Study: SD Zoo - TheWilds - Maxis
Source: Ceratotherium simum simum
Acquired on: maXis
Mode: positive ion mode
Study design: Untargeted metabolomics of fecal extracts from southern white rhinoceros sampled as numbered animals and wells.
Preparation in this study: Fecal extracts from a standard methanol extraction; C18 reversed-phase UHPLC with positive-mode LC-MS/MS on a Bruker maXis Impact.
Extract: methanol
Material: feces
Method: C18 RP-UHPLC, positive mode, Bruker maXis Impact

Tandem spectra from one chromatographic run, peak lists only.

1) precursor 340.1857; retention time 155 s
{"mz": [110.064,123.052,141.015,162.092,180.100,205.098,208.098,223.107,224.112,338.176],
 "intensity": [54,105,39,59,101,43,39,999,139,37]}

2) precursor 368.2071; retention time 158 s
{"mz": [83.051,101.060,139.036,164.076,217.033,220.139,223.122,232.134,235.118,236.133,250.144,251.141,268.154,269.158,278.173,306.170,366.194,368.207],
 "intensity": [48,49,31,43,33,39,130,142,36,45,157,37,139,54,34,47,33,999]}

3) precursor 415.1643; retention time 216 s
{"mz": [153.023,171.035,182.118,189.043,207.057,209.049,210.053,227.059,228.063,245.070,246.073,247.075,263.081,264.085,265.079,281.089,413.220,415.163],
 "intensity": [22,31,13,38,11,179,12,520,60,999,85,27,780,71,15,42,16,74]}

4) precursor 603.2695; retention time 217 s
{"mz": [123.043,156.075,209.049,227.059,228.062,245.070,246.074,263.081,264.084,267.073,281.090,282.094,348.156,415.165,416.168,417.175,418.163,419.162,433.173],
 "intensity": [14,10,10,218,15,415,46,624,75,14,58,13,10,999,201,53,16,21,40]}

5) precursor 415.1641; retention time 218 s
{"mz": [109.098,189.040,191.041,207.053,209.048,210.049,225.075,227.059,227.126,228.065,233.076,245.070,246.074,247.077,255.118,263.081,264.085,265.059,265.083,281.093,283.107,299.064,338.914,343.082,375.085,387.076,413.250,415.167],
 "intensity": [31,30,29,30,260,35,30,621,29,36,29,999,95,52,30,771,84,39,44,69,44,33,31,43,32,58,28,88]}

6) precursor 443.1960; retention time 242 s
{"mz": [100.076,110.071,112.076,123.039,137.061,140.068,160.097,185.047,223.065,241.045,241.074,242.083,255.116,258.168,259.086,260.089,266.170,277.096,278.100,279.105,284.187,295.108,302.196,315.134,316.136,372.239,426.273,443.193],
 "intensity": [40,40,74,46,39,70,159,51,109,47,433,76,39,55,999,134,43,833,58,40,40,98,198,370,61,48,68,120]}

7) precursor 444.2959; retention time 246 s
{"mz": [95.087,100.075,101.060,112.075,121.063,126.090,136.063,142.088,143.091,149.095,160.097,161.100,188.127,195.103,258.170,259.169,266.179,272.183,284.188,291.194,302.196,368.283,381.286,403.082,426.281,427.294,442.261,444.295],
 "intensity": [38,45,68,44,40,33,206,204,46,41,999,95,49,47,458,54,43,47,102,42,63,39,39,50,152,67,38,170]}

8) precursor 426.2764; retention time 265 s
{"mz": [98.094,101.060,107.053,121.103,122.095,123.043,126.090,144.102,150.089,178.085,227.152,237.110,241.171,242.181,266.177,272.153,273.096,276.200,300.187,301.191,302.195,303.174,304.177,406.272,410.293,424.245,424.309,426.273],
 "intensity": [40,32,35,25,59,44,49,28,30,49,38,32,30,33,25,112,31,23,181,999,256,57,21,25,29,24,23,509]}

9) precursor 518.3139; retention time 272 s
{"mz": [101.062,117.061,123.081,137.058,144.082,147.043,147.083,147.119,181.083,193.110,197.080,209.119,211.096,219.131,244.167,255.174,269.139,275.204,333.178,382.198,382.238,408.290,411.071,499.229,515.309,516.299,516.358,518.314],
 "intensity": [59,62,74,71,60,64,69,72,98,60,57,190,84,59,65,63,94,70,70,55,80,55,60,69,74,80,69,999]}

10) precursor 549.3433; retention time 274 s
{"mz": [99.082,135.120,137.057,174.100,227.157,234.087,267.116,277.145,285.150,299.090,299.176,300.115,300.183,301.187,302.189,424.258,425.267,426.271,546.304,547.361,549.343],
 "intensity": [11,12,11,11,12,11,14,17,11,13,463,12,999,222,54,103,148,65,10,21,248]}

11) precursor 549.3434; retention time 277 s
{"mz": [84.082,107.084,116.073,123.042,123.080,135.082,137.058,147.118,179.070,180.097,182.085,197.075,255.118,261.106,299.176,300.185,301.193,382.231,383.238,409.316,424.267,425.268,426.273,428.284,483.329,501.328,547.338,549.341],
 "intensity": [127,51,73,109,64,57,65,55,67,52,58,64,67,93,509,999,270,117,51,59,116,77,140,53,85,66,175,288]}

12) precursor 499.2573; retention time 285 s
{"mz": [123.043,137.056,181.081,195.100,213.077,231.089,237.110,251.095,257.108,267.125,269.106,270.110,287.118,288.122,305.127,306.131,307.132,323.139,324.148,328.147,499.258],
 "intensity": [20,12,10,11,14,26,24,59,18,14,282,52,560,57,999,158,22,62,12,17,96]}

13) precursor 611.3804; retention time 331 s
{"mz": [109.102,120.081,121.086,159.113,185.133,187.147,190.158,191.162,193.120,197.127,200.033,213.130,219.147,223.093,230.152,237.108,243.135,244.139,248.166,311.159,365.244,366.251,367.238,395.234,512.308,517.289,545.282,593.387],
 "intensity": [94,276,37,50,70,38,656,125,39,102,37,147,199,47,66,43,394,62,55,43,999,256,51,50,44,49,47,37]}

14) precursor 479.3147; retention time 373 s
{"mz": [123.115,135.117,149.092,151.111,175.150,209.078,228.978,235.128,237.108,251.122,479.313],
 "intensity": [36,31,28,27,24,31,26,29,34,34,999]}

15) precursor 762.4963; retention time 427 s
{"mz": [123.042,197.077,197.114,209.080,237.115,295.157,343.220,453.302,663.430,744.482,762.499],
 "intensity": [76,34,44,33,34,30,51,30,108,41,999]}

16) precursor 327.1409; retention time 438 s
{"mz": [77.007,97.102,121.064,123.080,175.149,184.204,186.197,186.222,187.226,197.076,267.121,325.163],
 "intensity": [91,68,106,88,75,106,105,999,111,98,75,125]}

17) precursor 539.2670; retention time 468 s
{"mz": [123.040,124.048,137.055,165.090,179.072,181.085,193.084,195.102,209.081,223.094,237.111,251.161,277.145,279.119,279.154,291.154,293.136,295.152,307.151,337.159,409.220,537.295,537.382,539.267],
 "intensity": [140,44,81,43,41,42,74,133,43,43,112,44,41,55,43,48,58,138,54,41,58,69,72,999]}

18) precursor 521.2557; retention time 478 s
{"mz": [137.055,181.084,193.084,195.105,221.110,235.130,351.143,407.203,449.277,462.242,477.342,519.281,519.392,521.256],
 "intensity": [46,107,52,55,61,104,57,46,46,54,55,79,47,999]}

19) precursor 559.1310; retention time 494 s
{"mz": [80.949,95.084,123.042,166.092,179.102,181.082,195.097,197.076,209.077,220.111,223.096,235.134,237.112,251.083,253.106,255.121,273.115,283.116,295.155,309.166,313.175,323.149,353.184,557.255,557.301,559.130],
 "intensity": [46,42,135,44,37,91,70,44,82,36,50,68,50,47,36,97,35,66,66,56,36,37,46,35,66,999]}

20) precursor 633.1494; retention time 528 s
{"mz": [123.041,137.058,181.083,193.084,195.100,209.075,223.072,237.107,237.147,255.123,283.109,293.173,295.154,299.069,311.148,311.179,329.156,333.199,335.183,351.176,355.068,357.068,358.070,383.202,385.188,630.310,631.309,633.149],
 "intensity": [145,53,70,35,58,36,25,38,29,71,25,29,62,25,51,33,72,29,25,36,41,62,25,29,28,29,36,999]}

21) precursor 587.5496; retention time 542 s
{"mz": [123.042,123.080,125.020,137.057,179.074,181.084,183.063,184.888,193.084,195.097,197.080,209.081,211.094,221.112,225.108,235.139,237.109,251.085,251.124,253.135,255.123,267.121,309.126,311.153,313.160,327.141,585.313,587.550],
 "intensity": [113,47,38,78,45,75,55,45,75,50,103,53,50,47,36,36,104,63,55,45,52,54,47,41,38,62,41,999]}

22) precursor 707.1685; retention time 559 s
{"mz": [121.064,123.041,132.987,137.059,177.088,181.081,191.070,195.100,197.076,200.959,206.896,209.079,211.087,216.924,235.132,237.112,283.117,313.163,327.141,329.156,342.161,357.068,369.185,385.185,387.200,415.196,705.365,707.168],
 "intensity": [21,35,28,38,25,22,22,31,34,25,23,35,27,24,29,68,22,21,21,28,22,29,27,21,33,18,19,999]}

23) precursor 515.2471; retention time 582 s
{"mz": [123.042,137.057,153.050,165.053,175.034,177.089,179.069,181.084,183.062,184.887,193.084,195.100,197.078,209.080,221.115,223.095,235.131,237.109,239.091,251.127,253.139,255.120,267.122,271.114,295.149,311.147,325.159,385.185],
 "intensity": [999,281,124,137,123,164,177,362,296,145,159,180,422,155,141,157,150,583,133,221,126,369,131,140,225,145,165,126]}

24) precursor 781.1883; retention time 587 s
{"mz": [123.043,137.056,179.066,181.083,193.085,195.097,197.077,223.097,226.952,235.091,251.126,253.104,255.117,281.136,295.153,311.150,323.139,329.157,356.073,357.080,385.182,395.196,403.194,425.214,439.237,459.222,483.260,781.187],
 "intensity": [72,49,47,63,68,38,37,39,48,35,43,78,45,49,31,36,44,52,35,35,61,47,42,52,40,36,32,999]}

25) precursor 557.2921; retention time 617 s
{"mz": [123.041,137.057,179.068,181.083,183.064,193.085,195.098,197.077,209.081,221.115,223.095,237.110,239.087,251.126,255.120,267.118,269.137,295.151,309.165,311.148,325.162,329.160,351.181,353.196,425.215,555.267,555.319,557.287],
 "intensity": [672,500,337,999,262,198,612,206,196,161,219,581,181,216,284,236,193,340,212,303,151,151,149,202,138,221,168,228]}

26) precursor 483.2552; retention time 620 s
{"mz": [123.042,137.057,165.053,179.068,179.106,181.083,183.062,193.086,195.100,209.076,221.115,223.095,235.132,237.110,251.124,253.141,255.121,267.118,277.139,293.133,293.172,295.151,296.156,309.168,351.175,353.196,481.262,483.257],
 "intensity": [999,346,186,221,197,585,180,321,651,339,208,301,259,860,272,180,187,167,227,151,171,607,193,236,241,227,223,356]}

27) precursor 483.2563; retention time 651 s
{"mz": [123.042,137.057,163.075,177.088,179.069,181.084,183.063,193.085,195.099,197.082,209.080,209.113,221.115,223.093,235.130,237.111,238.115,251.126,255.122,279.155,293.132,295.151,311.146,351.174,353.191,481.241,481.275,483.251],
 "intensity": [794,322,198,215,420,703,203,482,664,186,289,179,290,515,324,999,265,346,215,185,301,778,175,258,316,351,258,433]}

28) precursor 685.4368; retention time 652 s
{"mz": [123.042,137.059,158.965,179.068,181.084,183.062,195.100,197.078,209.077,211.093,216.923,226.953,237.110,251.124,253.104,255.119,265.107,295.153,311.148,323.150,325.161,329.157,369.190,381.195,385.184,397.185,683.351,685.437],
 "intensity": [75,52,36,24,59,23,38,37,26,24,38,30,60,30,27,49,20,40,32,29,35,44,47,32,34,22,20,999]}

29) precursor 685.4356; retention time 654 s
{"mz": [123.042,137.056,158.964,181.083,183.063,193.083,195.100,197.079,209.079,211.094,216.921,221.117,226.951,237.110,255.117,295.151,309.168,323.150,325.162,329.161,341.158,351.177,369.186,381.187,383.167,385.184,683.350,685.435],
 "intensity": [47,28,16,34,20,15,30,28,34,15,17,13,21,28,27,32,15,18,16,22,19,16,20,27,16,22,14,999]}

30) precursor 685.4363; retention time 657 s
{"mz": [123.042,137.059,138.065,163.071,181.084,193.084,195.100,197.078,209.079,216.923,226.951,237.111,251.127,253.144,255.120,267.116,295.150,311.144,313.163,323.148,325.165,329.157,341.149,369.188,381.189,383.195,683.342,685.436],
 "intensity": [28,13,7,7,24,10,16,14,18,14,13,17,8,7,27,11,10,10,11,10,12,10,8,12,10,8,10,999]}

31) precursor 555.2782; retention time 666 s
{"mz": [121.061,123.042,137.058,158.964,179.069,179.105,181.084,193.084,195.099,197.078,209.079,211.095,216.921,221.117,223.094,235.131,237.111,251.127,253.107,253.138,255.121,267.119,295.119,295.151,311.148,337.162,369.186,553.299],
 "intensity": [215,999,449,245,300,223,595,375,573,212,346,162,195,228,162,285,626,288,256,163,332,187,212,451,266,171,164,404]}

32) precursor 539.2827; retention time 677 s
{"mz": [123.042,137.057,177.088,179.068,181.083,193.084,195.099,197.078,200.953,209.081,223.095,235.130,237.111,239.092,251.125,253.105,267.119,281.295,282.280,283.283,293.132,295.151,299.308,311.147,351.178,353.194,537.269,539.285],
 "intensity": [263,94,88,99,204,138,142,72,94,101,103,133,212,62,112,63,67,216,999,234,66,187,198,75,80,63,59,139]}

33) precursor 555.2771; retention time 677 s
{"mz": [123.042,137.058,177.089,179.106,181.083,193.083,195.099,197.078,209.079,211.095,221.113,223.095,226.952,235.131,237.111,251.123,253.106,267.118,293.174,295.153,309.130,309.167,311.146,351.180,365.193,367.212,553.299,555.277],
 "intensity": [999,367,324,259,530,307,593,423,413,242,270,462,445,398,719,357,301,327,277,482,279,239,484,256,256,254,277,291]}

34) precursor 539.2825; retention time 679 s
{"mz": [121.062,123.042,137.057,179.069,179.105,181.083,193.084,195.100,197.080,200.953,209.078,223.094,237.109,251.123,255.119,267.118,279.123,281.294,282.278,283.282,293.171,295.151,299.308,351.180,353.190,409.222,537.287,539.281],
 "intensity": [150,357,198,158,126,266,163,141,162,104,188,173,305,166,129,106,118,182,999,199,99,219,189,117,158,107,139,146]}

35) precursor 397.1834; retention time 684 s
{"mz": [90.979,121.062,123.041,137.057,179.068,179.103,181.084,191.028,193.083,195.098,197.078,205.084,207.101,209.078,210.082,223.094,237.111,261.069,265.106,267.118,293.174,307.188,309.169,323.145,329.156,395.168,395.207,397.185],
 "intensity": [133,139,719,135,135,186,398,160,426,175,242,137,258,999,129,289,536,133,147,322,141,144,168,146,166,128,144,344]}

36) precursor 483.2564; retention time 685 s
{"mz": [121.062,123.042,137.059,163.072,165.053,177.088,179.068,179.104,181.084,193.083,195.101,197.078,209.078,221.117,223.095,235.130,237.110,238.113,251.125,255.120,293.138,295.153,309.168,351.180,353.191,481.242,481.275,483.255],
 "intensity": [176,867,190,178,201,279,450,205,495,384,351,352,242,184,267,432,999,234,206,225,207,594,178,271,218,280,287,385]}

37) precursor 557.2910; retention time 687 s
{"mz": [90.976,123.042,137.058,158.964,179.066,179.104,181.084,193.085,195.099,197.077,209.077,211.092,223.093,226.950,235.132,237.110,251.125,253.102,253.139,255.119,269.134,293.139,295.148,309.167,311.151,313.162,427.225,555.278],
 "intensity": [250,999,562,242,309,243,761,309,644,585,348,239,429,245,260,726,293,269,329,397,231,245,550,282,384,259,220,369]}

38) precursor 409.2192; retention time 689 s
{"mz": [123.042,137.059,163.073,177.090,179.068,179.105,181.083,183.064,193.084,195.099,205.044,205.085,209.075,221.117,223.094,235.130,237.110,238.115,291.156,293.131,295.150,335.183,349.157,349.201,351.177,407.201,407.236,409.219],
 "intensity": [404,207,134,379,457,298,272,157,228,348,221,133,252,249,453,138,999,123,249,167,292,165,155,183,429,211,327,598]}

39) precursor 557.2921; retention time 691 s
{"mz": [90.976,123.042,137.058,158.965,177.088,179.106,181.083,183.061,193.084,195.100,197.079,209.080,211.093,223.096,226.951,235.130,237.110,251.123,253.141,255.119,267.118,295.152,311.147,313.164,353.189,367.211,555.281,557.284],
 "intensity": [232,999,556,409,237,262,801,232,354,724,546,233,367,221,287,408,671,235,359,370,250,532,353,211,249,258,307,358]}

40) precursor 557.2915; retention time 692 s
{"mz": [123.042,137.058,158.963,177.089,179.067,181.082,193.084,195.098,197.076,209.077,223.093,226.952,235.131,237.111,253.103,253.143,255.122,267.120,293.135,295.151,309.166,311.144,313.160,351.175,353.190,425.220,555.279,557.295],
 "intensity": [999,228,175,170,296,722,259,538,349,305,221,275,207,689,262,285,172,290,198,363,188,225,168,159,216,198,236,322]}

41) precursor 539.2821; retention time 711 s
{"mz": [123.042,137.057,163.072,177.089,179.069,179.105,181.083,183.062,193.084,195.100,197.078,209.080,221.114,223.092,235.130,237.108,251.126,255.121,282.276,293.137,293.173,295.153,309.133,349.195,351.179,353.195,537.258,539.276],
 "intensity": [830,258,200,481,457,248,674,258,415,464,243,360,336,454,400,999,375,222,239,207,287,590,234,254,213,273,467,462]}

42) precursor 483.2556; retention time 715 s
{"mz": [123.042,137.057,163.075,177.090,179.068,181.083,193.085,195.099,197.078,209.079,209.115,223.093,235.130,237.109,238.114,239.091,251.124,253.141,255.119,267.121,293.135,295.150,311.145,351.177,353.194,481.244,481.272,483.255],
 "intensity": [683,398,140,216,383,716,258,578,161,332,155,343,434,999,131,132,235,247,173,131,157,454,170,278,252,185,273,289]}

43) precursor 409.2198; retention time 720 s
{"mz": [121.063,123.041,137.056,163.072,177.088,179.067,179.105,181.083,191.067,193.081,195.099,205.083,209.079,221.114,223.093,235.130,237.110,277.137,279.156,291.153,293.137,295.152,335.186,349.163,351.176,407.199,407.238,409.219],
 "intensity": [205,165,145,153,150,589,275,166,116,167,160,153,319,188,448,195,999,212,149,188,183,151,121,120,355,207,127,521]}

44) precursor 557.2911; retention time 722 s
{"mz": [90.978,123.042,137.058,158.965,179.068,181.084,193.084,195.099,197.080,209.078,211.094,216.921,223.096,226.952,235.131,237.110,239.126,251.125,253.107,253.142,255.119,293.135,295.151,309.163,311.149,351.183,555.311,557.299],
 "intensity": [262,778,359,324,265,999,456,796,376,413,289,299,244,486,443,757,265,309,276,293,386,254,620,236,323,244,251,491]}

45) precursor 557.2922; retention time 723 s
{"mz": [90.977,123.041,137.058,158.963,164.081,179.069,181.083,195.098,197.078,209.081,211.091,216.922,223.095,226.954,235.131,237.111,238.111,251.124,253.144,255.122,267.120,295.154,309.171,311.149,323.146,353.192,555.291,557.300],
 "intensity": [334,999,564,301,208,241,841,900,455,267,267,285,202,306,238,722,193,410,208,631,244,351,340,437,198,194,348,374]}
